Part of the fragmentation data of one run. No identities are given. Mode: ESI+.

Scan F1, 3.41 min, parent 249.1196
149.074 20
149.111 7
150.082 19
151.089 57
177.104 24
178.107 6
193.135 100
194.137 13

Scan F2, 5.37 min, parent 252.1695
149.073 19
149.110 5
150.081 28
150.116 3
151.089 57
152.092 8
165.141 8
175.125 3
177.104 19
191.120 7
193.135 100
194.138 16

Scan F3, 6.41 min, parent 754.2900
388.130 5
395.065 7
612.184 9
752.303 10
754.294 100

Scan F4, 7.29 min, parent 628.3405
150.093 3
183.089 3
195.116 5
212.160 2
237.135 18
238.138 3
239.150 2
265.131 2
282.157 2
331.139 3
348.166 3
368.206 5
388.235 3
396.203 9
397.188 2
405.260 19
406.264 7
413.228 14
414.212 7
431.239 100
432.241 23
433.248 4
445.254 3
463.265 3
596.317 17
597.319 4

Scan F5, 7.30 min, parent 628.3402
150.094 4
183.089 5
195.115 6
237.135 15
297.134 3
348.168 2
368.207 4
371.207 2
388.234 3
396.203 7
405.260 21
406.264 6
413.228 12
414.214 6
431.239 100
432.242 22
433.244 4
445.253 2
596.318 11
597.322 4

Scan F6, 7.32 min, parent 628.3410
150.093 5
183.089 5
195.114 4
211.155 2
237.135 15
254.161 3
331.140 4
348.168 6
349.171 2
368.207 3
369.207 3
372.192 2
388.233 4
389.224 3
396.202 12
405.259 23
406.265 6
407.267 2
413.229 17
414.216 7
431.239 100
432.242 28
433.246 6
445.252 3
463.265 4
596.317 18
597.319 9

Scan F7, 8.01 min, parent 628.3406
150.095 4
183.091 3
195.114 3
211.157 2
237.135 16
331.143 3
348.166 3
371.207 2
388.233 4
396.203 8
405.261 24
406.265 6
413.229 14
414.215 4
431.240 100
432.243 23
433.246 3
596.318 15
597.322 5

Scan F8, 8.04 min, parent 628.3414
150.095 4
183.090 4
195.113 5
211.158 2
237.136 19
265.128 2
282.156 2
297.134 2
331.140 2
348.166 4
368.207 3
388.234 4
396.204 9
397.205 3
405.261 20
406.265 6
413.230 16
414.215 6
431.240 100
432.243 21
433.243 4
445.256 3
463.268 3
578.310 2
596.319 16
597.323 5

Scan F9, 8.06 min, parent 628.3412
150.094 4
183.090 2
195.115 3
237.135 12
297.134 2
331.140 2
348.167 3
368.207 4
388.235 3
396.204 6
405.261 17
406.264 4
413.229 15
414.217 5
431.240 100
432.242 21
433.245 4
445.255 4
463.266 3
596.318 13
597.320 4
598.324 2

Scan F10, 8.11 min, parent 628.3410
150.094 4
183.089 3
194.130 2
195.115 3
237.135 18
254.161 2
297.135 4
348.167 5
368.208 3
388.234 4
396.202 7
405.260 18
406.265 6
413.229 18
414.218 5
431.240 100
432.242 21
433.245 4
445.256 5
463.266 5
596.317 20
597.320 7

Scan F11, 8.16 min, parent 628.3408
183.089 5
195.113 3
237.135 17
297.135 3
331.142 5
348.168 6
368.208 4
388.234 6
389.229 3
396.201 11
405.260 17
406.265 6
413.228 13
414.213 9
431.240 100
431.399 3
432.243 24
433.243 3
445.256 3
463.264 5
596.318 19
597.320 8

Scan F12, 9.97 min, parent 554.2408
148.008 4
395.254 4
500.213 7
502.261 7
536.235 13
537.236 7
554.245 100

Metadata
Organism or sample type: Streptomyces
Mass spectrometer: Bruker maXis ESI Quadrupole TOF
Study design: Extracts of many Streptomyces strains, mostly insect-associated, were profiled by untargeted LC-MS metabolomics to compare chemical diversity. Each run is a different strain grown on agar, so the design is a strain survey without defined replicate groups.
Medium: YPM agar
Material: agar culture extract
Extract: methanol, solid phase extraction
Repository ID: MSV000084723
